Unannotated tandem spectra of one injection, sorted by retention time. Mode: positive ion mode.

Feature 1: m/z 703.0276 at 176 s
101.0685:20 129.0652:23 129.1021:46 147.0759:42 155.0769:26 157.1324:60 175.1143:25 185.1313:21 197.1297:21 213.0840:41 215.1381:25 216.0951:22 243.1342:21 259.0909:27 260.0900:28 271.1723:30 272.1783:21 311.1625:21 340.2049:22 345.2151:32 420.1981:23 442.2675:100 443.2660:24 556.6388:21 610.3534:35 700.4526:54 701.3799:22 701.4655:25

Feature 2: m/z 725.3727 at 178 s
129.1023:79 147.1095:13 185.0888:9 186.1251:20 197.1630:10 216.1355:14 234.1437:45 235.1447:10 255.1430:9 265.1275:10 272.0850:12 283.1387:41 290.0923:17 301.1482:33 333.2130:25 386.2381:12 389.1598:12 396.2249:19 414.2330:58 415.2369:12 432.2807:11 500.7205:10 506.1786:12 513.3007:29 605.2375:22 634.3406:9 668.3631:13 725.3754:100

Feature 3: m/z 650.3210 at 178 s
110.0697:36 130.0851:31 136.0756:55 141.1043:33 157.0950:28 158.0919:27 168.0791:27 175.1182:53 181.0971:32 185.0943:32 187.0715:28 187.1084:52 201.1207:40 243.1138:29 255.1071:32 284.1285:30 287.1373:29 312.1232:41 340.1260:66 357.2122:37 411.1613:43 554.2857:28 571.3199:100 613.2831:27 640.8165:80 641.3196:46 648.3364:31 650.3307:36

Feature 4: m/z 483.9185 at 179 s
102.0552:43 129.1020:100 130.0838:23 136.0759:27 147.1130:42 155.0800:23 157.0614:50 171.1137:32 173.0553:25 187.1075:37 189.0859:23 199.0689:25 203.0638:31 215.1040:26 216.1338:28 217.0837:23 234.1426:74 272.0880:32 283.1377:39 290.0985:40 302.1360:32 333.2123:50 361.1730:24 388.1783:23 389.1670:25 396.2236:36 397.2297:21 414.2299:51

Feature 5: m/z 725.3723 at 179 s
129.1011:66 173.0555:18 186.1207:26 187.1075:24 201.1232:18 216.0969:21 216.1335:17 234.1438:42 281.1939:18 283.1377:35 284.1400:20 290.1018:18 301.1483:41 327.1327:19 333.2115:16 381.1705:18 396.2204:21 408.2206:17 414.2351:44 415.2330:17 432.2747:20 513.2972:42 514.2985:24 523.2769:19 704.3060:17 717.3510:17 721.3682:17 725.3697:100

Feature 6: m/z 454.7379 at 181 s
110.0707:58 116.0730:25 120.0794:41 127.0831:26 129.1022:100 130.0543:25 130.0868:46 136.0753:71 141.1053:25 143.1180:22 147.1126:55 155.0842:24 167.0849:25 169.1335:44 183.1117:29 195.0865:26 195.1080:26 201.1213:37 203.1034:25 223.1098:29 227.1184:23 231.1017:29 231.1490:26 240.1308:30 241.1310:26 244.1615:31 258.1428:25 342.1230:26

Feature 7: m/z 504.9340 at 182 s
102.0544:54 125.0692:39 129.1028:97 130.0856:48 136.0757:45 147.1145:39 155.0802:53 167.0826:46 173.1283:39 183.1494:71 187.1433:41 193.1348:79 195.0762:49 215.1390:56 216.1347:41 220.1479:48 221.1261:43 227.1044:38 240.0966:44 240.1381:52 258.1112:44 258.1442:100 263.1366:43 266.1470:66 291.1346:83 308.1570:39 313.1864:44 387.1867:55

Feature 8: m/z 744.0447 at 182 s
101.0702:37 110.0715:31 129.1028:89 185.0918:39 195.1152:37 203.0982:100 213.0858:31 226.1164:35 231.0973:91 240.1348:37 244.0920:40 258.1092:51 258.1450:33 313.1815:34 323.1715:31 341.1826:30 416.1994:38 424.2192:31 442.2283:35 460.1906:48 507.2635:34 515.2637:35 533.2651:31 594.8087:33 656.3566:33 741.8596:35 742.4048:43 744.0466:96

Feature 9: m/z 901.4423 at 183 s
129.1028:30 159.0769:12 203.1017:29 216.1375:11 231.0974:34 240.1347:15 258.1101:12 258.1431:15 313.1843:28 332.1476:17 460.2086:14 464.7231:21 465.2271:15 491.1967:11 589.2399:24 656.3578:12 741.8722:17 778.3829:13 813.3840:11 824.4091:11 830.8988:21 831.3846:32 832.3892:15 857.4206:12 866.4345:15 876.4156:12 895.7854:15 901.4501:100

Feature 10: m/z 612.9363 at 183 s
101.0700:38 110.0714:41 129.1009:51 136.0758:49 145.0583:49 173.0557:100 173.1287:37 175.1229:36 183.1127:36 185.1645:40 186.0866:27 187.1054:26 190.0834:44 192.1123:28 199.0676:27 200.1380:30 201.1265:26 215.1403:26 216.0963:31 227.1003:29 228.1333:30 301.1122:31 368.1209:30 403.2175:28 494.2308:30 500.2271:28 500.2668:28 610.2994:41

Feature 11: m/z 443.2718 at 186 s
110.0699:50 120.0791:37 129.1015:72 136.0764:29 143.1182:49 147.0731:28 147.1107:71 155.0818:71 169.1333:21 171.1127:55 173.0899:26 173.1283:44 175.1190:29 183.1122:28 187.1426:29 212.1002:56 226.1516:20 227.0986:20 228.1346:21 238.1169:43 244.1655:23 254.1478:29 256.1277:100 260.1969:35 323.1998:22 325.2149:31 341.2194:35 369.2173:28

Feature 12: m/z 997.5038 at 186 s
169.0963:16 213.0818:17 241.0796:16 298.1399:32 315.2011:12 316.1106:12 342.1294:80 343.1295:12 355.1961:10 360.1406:25 381.1753:11 391.1986:10 399.1808:19 402.2305:11 413.1684:78 414.1678:15 431.1750:22 442.2254:12 513.2516:10 541.2542:22 622.3559:14 709.3657:12 782.4304:43 782.9224:26 783.4233:11 818.4484:12 855.4899:10 997.5052:100

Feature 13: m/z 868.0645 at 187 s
129.1019:35 183.1508:30 185.0903:100 186.1224:24 189.1236:33 211.1418:23 213.0874:100 214.0961:23 216.0960:21 228.1367:20 243.1060:20 283.1791:36 308.1602:20 326.1715:73 339.2096:29 454.2271:54 455.2303:21 460.1973:23 475.1606:20 527.2422:25 655.2983:37 726.3396:27 727.3369:27 829.0356:30 843.4193:62 866.3587:20 866.4234:21 868.0631:55

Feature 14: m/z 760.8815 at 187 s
130.0529:17 141.1015:27 169.0988:29 213.0851:13 240.1326:47 241.0806:23 258.1166:12 259.0929:19 337.1838:16 342.1292:100 343.1338:26 360.1402:30 409.2281:13 413.1650:55 414.1725:14 426.2359:23 431.1756:26 444.2457:46 445.2493:20 479.2636:16 515.2795:12 545.7968:29 546.2957:24 612.3317:38 613.3406:12 683.3630:13 758.3488:11 759.3584:15

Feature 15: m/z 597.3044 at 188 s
102.0554:20 129.1022:100 130.1061:12 146.0616:43 158.0933:13 167.1198:13 173.0911:12 174.0575:42 175.1190:12 195.1096:13 201.0912:12 201.1257:13 226.1167:18 228.1709:18 244.1644:13 303.1011:61 304.1040:14 305.1032:12 319.1741:65 320.1745:16 408.2360:15 533.7766:14 534.2707:13 573.7881:13 574.2798:13 582.2968:40 582.8005:34 597.3046:14

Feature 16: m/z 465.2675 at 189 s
110.0724:18 120.0813:19 129.1026:38 130.0878:18 131.0818:46 136.0756:14 147.1110:27 157.1311:17 158.0919:20 159.0760:37 169.1297:14 173.0930:24 175.1171:16 199.1794:31 202.0819:16 215.1373:26 226.1546:22 227.1743:16 243.1336:37 244.1661:100 245.1682:29 272.1595:20 277.1252:16 314.1685:18 315.1749:16 345.2155:18 398.2393:24 416.2454:18

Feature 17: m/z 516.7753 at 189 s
101.0723:45 102.0545:53 110.0718:94 116.0690:56 120.0825:42 129.1024:96 141.1009:40 143.1167:60 145.0582:38 158.0939:46 161.0905:64 171.0765:47 171.1116:86 175.1203:100 185.1296:38 189.0856:73 199.0723:38 201.1222:71 202.0803:50 211.1518:36 213.0907:47 215.1325:69 226.1197:45 228.0971:70 240.1347:51 241.1331:40 301.1444:44 432.2587:56

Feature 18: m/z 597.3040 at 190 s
102.0576:30 112.0842:29 129.1039:68 136.0741:47 146.0627:32 147.1092:22 155.0860:26 173.1282:29 174.0572:81 175.1188:53 183.1479:22 187.1420:37 201.1241:30 208.1144:25 209.0928:27 226.1166:30 227.1067:22 228.1657:29 284.1158:22 303.1011:45 319.1721:60 337.1533:23 533.7678:38 573.7885:23 582.2966:100 582.8004:45 583.3046:35 597.3025:31

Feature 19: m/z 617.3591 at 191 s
110.0710:13 129.1034:13 136.0760:13 147.0745:12 156.0758:8 169.0972:12 173.1274:8 197.1273:10 198.1234:8 225.1209:17 229.1565:10 239.1515:8 240.0934:8 243.1397:9 253.1657:23 254.1671:9 357.1458:8 382.2072:11 399.2375:21 466.7662:8 498.2947:8 516.3167:11 540.0099:10 555.3537:9 558.0244:9 599.3469:8 607.3121:8 617.3620:100

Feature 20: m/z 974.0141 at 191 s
141.1024:10 169.0966:23 240.1339:64 241.0815:10 258.1392:10 259.0907:20 311.1688:13 316.1132:8 332.1432:8 342.1284:69 343.1321:14 360.1380:33 408.2232:19 413.1660:100 414.1669:19 431.1766:52 432.1767:8 479.2621:17 528.2251:7 599.2648:8 638.8635:16 639.3694:13 670.2986:16 758.4282:27 758.9283:25 759.4305:12 869.5037:10 974.0157:70

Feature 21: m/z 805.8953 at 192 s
130.0468:10 169.0981:19 213.0863:18 241.0801:28 259.0919:20 298.1387:22 316.1140:10 324.1180:19 332.1430:13 342.1291:92 343.1324:11 360.1367:28 381.1734:13 382.1746:10 399.1903:10 413.1646:100 414.1637:13 431.1750:22 470.2274:13 472.2746:29 541.2597:19 590.8103:27 591.8170:15 640.3639:42 641.3664:15 711.4000:18 712.4053:15 782.4327:15

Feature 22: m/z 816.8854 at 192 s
102.0517:12 129.1016:11 136.0732:10 147.1116:16 169.1356:14 187.0661:15 213.0800:11 228.1318:13 240.1321:17 241.0815:17 244.1279:13 258.1420:16 259.0900:20 276.1514:21 286.1401:12 342.1284:54 360.1439:13 361.1354:12 382.1216:15 413.1666:34 414.1718:10 472.2723:18 601.8023:14 602.3010:13 640.3755:13 641.3677:11 814.4471:11 816.8874:100

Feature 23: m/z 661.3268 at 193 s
110.0722:20 129.0643:22 129.1009:64 169.0939:27 187.1095:24 197.1648:25 205.1164:88 213.0860:27 217.0815:24 240.1339:24 258.1097:26 283.1382:55 301.1493:43 355.1205:26 355.1962:20 373.2127:22 381.1687:19 396.2212:49 397.2213:26 400.2227:30 414.2328:100 488.1621:21 509.7450:23 510.2401:31 513.3010:81 514.3044:37 545.2768:22 559.2728:23

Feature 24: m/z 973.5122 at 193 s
169.0960:25 213.0840:9 240.1337:53 241.0815:10 241.1348:9 258.1435:10 259.0909:11 311.1679:16 342.1277:72 343.1315:19 343.2303:10 360.1376:36 380.2325:11 395.1581:10 408.2245:15 413.1655:100 414.1653:31 426.2384:9 431.1788:47 599.2698:14 638.8661:16 639.3671:19 639.8699:10 670.2985:17 758.4267:27 758.9286:21 759.4266:18 973.5132:93

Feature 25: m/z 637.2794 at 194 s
101.0703:65 102.0521:58 120.0775:44 129.0661:52 129.1012:86 136.0781:48 147.1136:69 159.0783:52 159.1113:42 169.1328:52 171.1123:93 173.1287:41 200.1402:64 201.1220:49 201.1430:52 205.1169:91 213.0859:72 228.1323:54 240.1317:48 244.1648:100 258.1088:44 284.1230:44 294.1548:42 298.1228:62 399.1505:64 468.1919:46 514.1833:51 628.2001:42

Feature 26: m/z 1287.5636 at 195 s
227.1036:14 284.1186:11 356.1203:12 369.1763:10 413.1679:12 503.2740:12 514.2243:13 523.2310:13 528.1936:27 529.1980:11 639.2667:11 656.2501:12 657.2650:11 727.2835:11 809.3418:11 826.3546:15 896.3685:10 913.3258:13 966.3876:13 984.3917:27 1030.4628:39 1031.4657:15 1083.4503:40 1084.4589:20 1158.5443:11 1170.4677:16 1271.5553:11 1287.5721:100

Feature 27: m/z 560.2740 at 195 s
102.0550:40 110.0714:100 126.0528:38 129.1028:35 136.0760:50 141.0648:41 147.1145:39 159.0895:47 167.0781:39 173.1252:43 175.1119:37 183.0752:62 185.0928:37 187.1061:76 188.1045:39 189.0848:37 201.1176:66 213.0880:41 215.1363:47 217.0846:38 226.1161:53 229.1165:35 231.0985:41 243.0953:39 270.1071:41 355.1640:38 466.1948:40 560.2822:43

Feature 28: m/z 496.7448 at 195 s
110.0705:31 116.0684:27 120.0810:97 121.0843:30 129.1014:88 136.0757:54 145.0587:26 155.0804:44 157.1316:49 159.0752:87 169.0977:38 169.1324:25 171.1140:28 173.1286:100 175.1171:49 185.0944:39 185.1634:37 187.0705:60 197.1240:35 199.1080:37 201.1229:54 204.1324:25 215.1371:31 226.0804:27 226.1192:25 266.0891:36 269.1235:29 494.2781:47

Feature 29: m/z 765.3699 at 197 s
110.0713:26 167.0938:20 175.1182:22 178.1340:10 187.1067:16 195.0861:17 224.1111:16 230.1101:13 240.1347:10 337.1939:25 338.2200:9 360.1438:9 365.1921:20 422.2143:15 465.2462:10 488.2776:18 498.2079:10 623.2824:10 651.7996:13 652.3065:15 708.8223:16 709.3231:14 745.3788:11 756.3543:22 756.8737:16 757.3721:12 763.4016:16 765.3660:100

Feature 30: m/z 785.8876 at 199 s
102.0523:9 129.1030:16 147.1149:17 169.0953:13 173.1255:9 183.1481:13 185.0928:16 200.1373:9 213.0871:15 240.1336:12 241.0820:22 242.0821:15 257.1222:12 258.1442:13 276.1537:11 324.1158:13 342.1289:55 342.1808:12 356.1903:9 360.1409:25 413.1643:46 414.1672:11 425.1683:11 431.1791:10 472.2730:20 570.7994:11 662.3718:9 785.8886:100

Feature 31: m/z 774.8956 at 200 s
102.0548:25 130.0515:18 155.0794:17 169.0967:29 201.1200:18 213.0864:17 240.1340:55 241.0814:27 241.1388:16 259.0911:39 276.1573:18 311.1741:24 316.1149:16 324.1160:28 342.1281:100 343.1312:17 360.1410:36 408.2258:25 413.1661:61 414.1681:21 431.1790:29 440.2376:18 472.2768:44 479.2565:16 559.8129:32 560.3096:38 640.3674:38 771.9072:16

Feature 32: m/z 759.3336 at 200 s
102.0563:21 129.1046:16 147.0765:20 159.0782:19 159.1100:17 187.1053:16 205.1178:100 227.1032:18 229.0891:16 231.0966:21 244.0872:19 256.1282:16 258.1059:25 259.0901:16 282.1211:24 288.1207:15 305.1469:15 316.1554:17 343.1358:16 356.1457:20 363.1744:15 414.1709:17 416.1783:18 594.2572:15 607.7379:19 657.2664:19 667.3257:17 744.3769:17

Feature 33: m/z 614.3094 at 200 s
110.0694:72 129.1004:100 144.0803:34 147.1134:35 155.0810:58 171.1491:47 173.0925:55 173.1260:43 175.1173:37 177.1022:51 183.1112:47 187.1048:52 201.1222:41 203.1068:46 207.1135:60 209.0910:49 217.0773:38 226.1160:47 230.0777:41 238.1165:45 243.1443:37 244.1635:40 267.1242:34 286.1459:40 543.2445:41 586.2478:37 611.8145:42 612.3326:39

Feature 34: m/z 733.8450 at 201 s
129.1020:5 143.1178:4 147.1124:6 187.0717:4 199.0710:4 217.0822:5 227.0659:38 228.0714:6 245.0767:33 246.0813:4 248.1592:8 258.1103:6 286.1042:5 288.1184:25 298.1019:5 304.1156:4 316.1135:100 317.1173:12 349.2089:19 350.2089:5 369.1411:6 387.1504:67 388.1526:13 462.2908:9 486.2178:11 502.1780:7 591.3315:4 678.3657:6

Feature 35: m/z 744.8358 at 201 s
102.0532:5 129.1010:7 130.0511:4 130.0861:9 143.0830:5 147.1127:19 197.1264:4 227.0659:16 228.0695:4 230.1484:6 245.0765:13 246.0743:6 248.1617:18 258.1093:5 288.1163:10 289.1159:4 316.1130:45 317.1147:8 349.2065:12 387.1502:31 388.1577:5 462.2950:4 486.2075:4 623.2230:8 623.3035:5 735.8294:7 736.3349:5 744.8365:100

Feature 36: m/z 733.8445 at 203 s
129.1009:6 143.1165:7 147.1126:7 159.0757:7 171.0757:5 185.0926:6 187.0717:8 217.0819:7 227.0658:46 228.0671:6 245.0758:30 248.1601:11 258.1086:8 286.1038:9 288.1180:30 289.1201:6 298.1013:6 304.1143:8 316.1126:100 317.1167:15 349.2055:23 373.1356:5 387.1505:68 388.1523:12 389.1553:5 462.2907:9 486.2153:12 633.2618:6

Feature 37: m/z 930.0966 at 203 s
118.0878:12 129.1012:16 183.1471:11 185.0925:53 187.1047:28 196.0594:27 205.1176:100 206.1212:12 213.0854:85 214.0892:15 242.1468:12 326.1705:62 327.1736:12 339.1988:17 454.2304:44 455.2430:12 568.2653:16 726.3420:17 727.3437:18 742.8204:13 825.4055:25 826.4047:20 829.3790:13 862.3875:11 862.7420:11 879.8893:12 924.1008:12 930.1012:65

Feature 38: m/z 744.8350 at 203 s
102.0533:12 129.1020:18 130.0858:18 147.1111:13 159.0768:8 159.1102:7 173.0503:7 185.0930:8 187.0722:8 197.1296:7 227.0672:24 230.1453:7 245.0762:15 248.1603:25 258.1045:7 259.0894:7 288.1195:9 316.1122:55 349.2083:10 371.1880:7 387.1480:26 458.1859:7 462.2968:12 530.2365:7 623.2345:9 672.3337:7 684.3076:7 744.8337:100

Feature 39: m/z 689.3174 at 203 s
120.0798:59 172.0728:40 187.1047:43 189.0825:38 199.1101:32 212.0985:34 214.1230:34 215.1376:40 229.0945:54 234.1246:40 257.0933:51 284.1576:36 298.1142:40 326.1080:100 331.1360:48 343.1355:44 388.1510:36 416.2080:94 445.1800:69 445.2258:33 446.1872:33 473.1803:43 490.2007:52 523.2688:33 530.2000:49 580.2870:36 677.3348:72 689.3151:42

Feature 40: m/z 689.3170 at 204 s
110.0694:65 115.0508:49 120.0796:74 129.1022:92 136.0742:56 167.0423:49 173.0927:45 175.1144:100 183.1479:67 185.0931:56 189.0963:67 298.1127:98 312.1392:52 322.1820:44 326.1107:58 339.1690:54 343.1330:59 369.1654:47 371.1378:46 378.1607:46 397.2009:48 416.2073:77 445.1820:43 445.2179:46 490.2135:66 502.2007:65 530.2015:69 689.3102:52

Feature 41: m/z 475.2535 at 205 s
102.0542:35 104.0523:33 110.0706:33 115.0867:48 116.0685:53 120.0796:35 128.1042:33 129.1013:100 130.0854:39 136.0754:43 147.1127:41 157.0951:77 159.0746:35 167.1171:38 173.1268:34 185.0896:33 186.1234:36 191.0797:34 196.1429:85 197.1286:99 214.1559:47 224.1370:40 235.1051:34 243.1311:61 272.1707:33 276.1744:39 373.1758:35 375.1772:37

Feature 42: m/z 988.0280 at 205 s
169.0935:30 228.1303:13 240.1356:45 311.1625:18 314.1438:13 341.1888:13 342.1306:61 343.1255:16 359.1877:14 360.1359:38 398.1905:20 413.1655:100 414.1596:14 431.1719:38 432.1764:13 503.2533:14 528.2261:19 552.2816:15 599.2648:43 622.3623:12 670.2873:14 670.3240:16 770.2843:15 772.4504:28 772.9476:16 773.4379:15 897.5194:13 988.0254:64

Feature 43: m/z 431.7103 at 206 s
102.0534:56 110.0710:65 120.0796:59 121.0838:36 129.0651:31 129.1025:77 130.0592:32 130.0865:35 136.0750:60 147.1129:37 159.0892:42 167.0820:30 169.1349:50 175.1169:49 186.0899:36 199.1074:100 200.1353:52 201.1224:45 227.1018:92 246.0901:32 255.0656:72 255.1406:53 261.0912:44 357.2066:33 358.1461:34 366.1870:50 366.6902:31 375.1362:33

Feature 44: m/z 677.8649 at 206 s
101.0729:33 102.0553:45 129.1021:87 136.0741:60 147.0777:34 155.0812:44 157.1331:52 158.0913:34 159.1165:38 175.1193:59 185.1283:48 186.0842:40 194.0791:48 195.0758:41 197.1312:46 211.1057:33 228.1336:77 230.1259:39 272.1588:47 297.1531:65 315.1349:38 342.1315:44 343.2065:43 384.1878:33 481.2154:33 541.8090:36 542.2936:100 676.3405:37

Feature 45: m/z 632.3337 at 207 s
136.0772:7 141.1036:9 147.0814:8 159.1113:22 169.0977:15 169.1310:7 175.1200:15 185.0885:12 187.1077:15 201.1204:8 216.0957:7 217.1327:9 245.1243:10 246.1289:9 255.1427:9 261.1235:9 272.1703:100 273.1721:15 284.1564:8 295.1370:11 295.1613:8 344.1979:8 433.2328:8 455.2422:24 455.7421:15 539.7862:12 541.2714:12 629.3835:8

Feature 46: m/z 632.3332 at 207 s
110.0711:8 120.0791:9 129.1009:9 136.0752:13 141.1011:9 157.0941:8 159.1123:24 169.0943:14 171.1121:6 173.1280:8 174.1333:6 175.1189:16 183.1137:7 185.0937:13 187.1079:8 200.1053:7 201.1224:9 215.1329:8 229.1203:9 244.0912:12 245.1283:6 254.1615:7 272.1714:100 273.1730:16 300.1471:6 455.2457:16 455.7427:8 539.2868:6

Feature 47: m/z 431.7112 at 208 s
104.0531:50 110.0717:66 116.0687:33 119.0520:34 120.0805:99 129.1025:71 136.0753:45 141.0628:50 157.1310:33 158.1196:34 159.0898:43 166.0596:41 173.1266:78 175.1209:41 183.1481:48 197.1274:48 199.1061:100 201.1233:66 203.1379:34 227.1003:80 246.0916:43 255.0631:40 255.1393:41 263.1423:36 271.1713:34 312.0997:36 358.1429:48 366.1477:34

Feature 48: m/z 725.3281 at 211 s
120.0793:23 129.0999:14 136.0750:21 166.0872:15 174.0583:30 183.1141:14 197.1270:17 199.0746:21 201.1252:16 231.0947:16 244.0940:31 251.0989:15 260.1244:13 262.1180:15 265.1301:13 270.1140:14 288.1005:48 291.1663:48 292.1674:18 380.1407:20 407.1764:19 435.1621:21 438.2263:22 552.2800:22 553.2218:15 608.2479:14 723.3353:13 725.3259:100

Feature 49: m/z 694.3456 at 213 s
110.0716:60 129.1036:43 136.0768:29 147.1099:27 156.0794:36 171.1091:23 187.1080:25 189.0875:31 199.0668:35 201.1233:26 213.0834:34 215.1015:31 217.0829:24 221.1295:32 227.0646:100 227.0974:48 240.0988:27 240.1300:27 241.0862:23 243.1331:37 245.0755:58 258.1029:25 259.1444:27 288.1206:39 300.1126:34 316.1131:94 387.1502:59 690.3484:26

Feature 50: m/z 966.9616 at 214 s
147.1146:55 183.1084:26 200.1408:100 228.1340:33 315.1297:23 339.1590:52 347.2268:55 356.1919:53 357.1953:25 413.1982:34 414.2272:29 429.1762:22 432.1662:32 446.2927:29 542.2495:25 814.3115:23 814.3513:24 843.8975:25 852.8804:25 852.9320:32 853.3899:32 889.5253:25 909.4461:36 914.4062:27 949.4340:26 957.9698:32 964.4178:47 966.9567:51

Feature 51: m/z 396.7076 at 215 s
110.0705:40 120.0804:48 126.0551:29 129.1013:54 136.0770:28 141.0990:25 143.1175:30 147.1132:35 155.0789:25 165.0997:31 166.0849:48 167.1142:30 169.1317:45 171.1120:47 175.1163:30 183.1142:26 183.1475:49 186.1263:32 192.1164:30 195.1135:70 197.1263:66 202.0878:25 214.1202:28 294.1824:53 308.1968:25 363.2330:36 391.2331:100 392.2345:29

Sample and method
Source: Mus musculus
Instrument: maXis
Study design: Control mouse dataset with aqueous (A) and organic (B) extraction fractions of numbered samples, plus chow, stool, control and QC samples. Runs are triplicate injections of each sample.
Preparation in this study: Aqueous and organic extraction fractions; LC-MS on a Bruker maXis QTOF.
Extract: aqueous
Dataset: Mouse dataset
